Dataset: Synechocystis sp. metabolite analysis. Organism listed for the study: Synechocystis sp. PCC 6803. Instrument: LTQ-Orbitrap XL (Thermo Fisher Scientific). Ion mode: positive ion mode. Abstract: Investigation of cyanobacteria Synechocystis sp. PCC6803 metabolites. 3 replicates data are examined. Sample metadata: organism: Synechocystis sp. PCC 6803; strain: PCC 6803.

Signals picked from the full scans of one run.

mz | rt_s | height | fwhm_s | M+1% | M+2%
951.9509 | 396 | 4.2e4 | 21 | 153 | -
344.1450 | 396 | 3.3e4 | 12 | - | -
718.4374 | 396 | 3.3e4 | 18 | - | -
1139.5800 | 399 | 9.6e4 | 36 | - | -
1006.4889 | 399 | 8.5e4 | 18 | 39 | -
227.1025 | 399 | 8.5e4 | 15 | - | -
734.4686 | 399 | 8.0e4 | 18 | 43 | -
922.6109 | 399 | 6.2e4 | 21 | - | -
534.9364 | 399 | 5.1e4 | 18 | - | -
301.1063 | 399 | 4.6e4 | 21 | - | -
1172.5829 | 399 | 3.9e4 | 27 | 73 | -
245.1131 | 402 | 2.1e5 | 15 | - | -
794.4898 | 402 | 2.0e5 | 18 | 37 | -
1078.6457 | 402 | 1.9e5 | 18 | 77 | 21
834.5574 | 402 | 1.6e5 | 33 | 44 | 9
720.4527 | 402 | 7.2e4 | 18 | 41 | -
285.1056 | 402 | 5.3e4 | 15 | - | -
1035.6038 | 402 | 5.2e4 | 21 | 57 | -
308.1814 | 402 | 4.4e4 | 12 | - | -
640.3601 | 402 | 4.3e4 | 12 | - | -
431.2134 | 402 | 3.9e4 | 12 | - | -
1115.5553 | 402 | 3.4e4 | 38 | - | -
179.0637 | 405 | 1.9e5 | 316 | 11 | -
1253.5310 | 405 | 1.2e5 | 90 | 64 | -
1619.8223 | 405 | 1.2e5 | 107 | - | -
548.2694 | 405 | 9.3e4 | 74 | - | -
532.3048 | 405 | 4.9e4 | 15 | - | -
936.5897 | 405 | 4.1e4 | 37 | - | -
476.2712 | 405 | 4.0e4 | 15 | - | -
762.5000 | 405 | 3.9e4 | 37 | - | -
1062.9315 | 405 | 3.4e4 | 21 | - | -
235.1756 | 408 | 7.0e4 | 34 | - | -
378.0427 | 408 | 6.9e4 | 135 | - | -
992.4736 | 408 | 5.7e4 | 19 | 47 | -
378.0250 | 408 | 3.9e4 | 37 | - | -
376.0288 | 408 | 3.8e4 | 37 | - | -
1076.6311 | 408 | 3.5e4 | 19 | 69 | -
1204.7872 | 408 | 3.4e4 | 50 | - | -
908.4824 | 411 | 6.1e4 | 15 | - | -
171.1516 | 411 | 3.9e4 | 83 | - | -
810.8852 | 411 | 3.5e4 | 114 | 57 | -
155.1542 | 414 | 2.1e5 | 19 | - | -
1620.8251 | 414 | 1.0e5 | 200 | - | -
958.4710 | 414 | 1.0e5 | 19 | 43 | -
1074.6151 | 414 | 5.5e4 | 31 | - | -
916.5120 | 414 | 4.0e4 | 16 | - | -
1050.6143 | 417 | 2.1e5 | 19 | 49 | -
972.4864 | 417 | 1.6e5 | 19 | 50 | 15
1114.6080 | 417 | 6.0e4 | 38 | 68 | -
535.2702 | 417 | 4.9e4 | 65 | - | -
357.1767 | 421 | 2.5e5 | 16 | 17 | -
259.0923 | 421 | 1.1e5 | 22 | - | -
872.4851 | 421 | 9.7e4 | 13 | 48 | -
875.5993 | 421 | 6.9e4 | 28 | 66 | -
308.0909 | 421 | 6.8e4 | 48 | - | -
449.6754 | 421 | 6.2e4 | 16 | - | -
1112.5923 | 421 | 4.6e4 | 35 | - | -
1014.4969 | 421 | 4.1e4 | 22 | - | -
1082.5979 | 421 | 4.1e4 | 34 | 72 | -
758.5159 | 421 | 4.0e4 | 13 | - | -
235.1870 | 421 | 3.3e4 | 19 | - | -
316.2117 | 424 | 2.5e5 | 25 | 17 | -
1088.5939 | 424 | 1.3e5 | 51 | 57 | -
1188.7647 | 424 | 1.1e5 | 47 | 74 | -
187.0713 | 424 | 7.3e4 | 16 | - | -
1078.6096 | 424 | 6.3e4 | 25 | 54 | -
440.2137 | 424 | 3.5e4 | 16 | - | -
1202.7807 | 427 | 9.8e4 | 77 | 70 | -
473.6589 | 427 | 5.3e4 | 19 | 54 | -
552.3547 | 427 | 4.2e4 | 65 | - | -
482.6641 | 430 | 1.4e5 | 16 | 48 | -
319.1134 | 430 | 8.7e4 | 13 | - | -
692.4578 | 433 | 1.7e5 | 16 | 33 | -
1064.5937 | 433 | 7.1e4 | 26 | 44 | -
1621.8274 | 433 | 5.6e4 | 118 | - | -
188.1297 | 433 | 4.6e4 | 83 | - | -
1128.5867 | 433 | 4.4e4 | 46 | 67 | -
235.1752 | 433 | 4.1e4 | 33 | - | -
847.3766 | 433 | 3.7e4 | 98 | 87 | -
218.1135 | 437 | 1.4e5 | 16 | - | -
249.1080 | 437 | 1.3e5 | 16 | - | -
1072.5990 | 437 | 4.9e4 | 35 | 64 | -
201.0869 | 437 | 4.0e4 | 13 | - | -
1050.5773 | 437 | 3.8e4 | 26 | 72 | -
277.1029 | 440 | 2.1e5 | 16 | 10 | -
231.0975 | 440 | 1.4e5 | 16 | - | -
822.5208 | 440 | 4.0e4 | 19 | - | -
157.0207 | 440 | 3.6e4 | 23 | - | -
316.1001 | 443 | 2.1e5 | 19 | 12 | -
177.0505 | 443 | 1.2e5 | 13 | - | -
990.6368 | 443 | 1.1e5 | 30 | 57 | 21
988.6204 | 443 | 7.9e4 | 43 | 57 | -
618.3055 | 443 | 7.3e4 | 23 | 22 | -
150.0760 | 443 | 5.5e4 | 16 | - | -
823.2897 | 443 | 4.9e4 | 23 | - | -
423.0080 | 443 | 4.1e4 | 13 | - | -
1020.5413 | 443 | 3.7e4 | 19 | - | -
1122.5993 | 446 | 2.2e5 | 30 | 66 | -
474.6668 | 446 | 1.3e5 | 20 | 35 | -
236.9981 | 446 | 1.1e5 | 27 | - | -
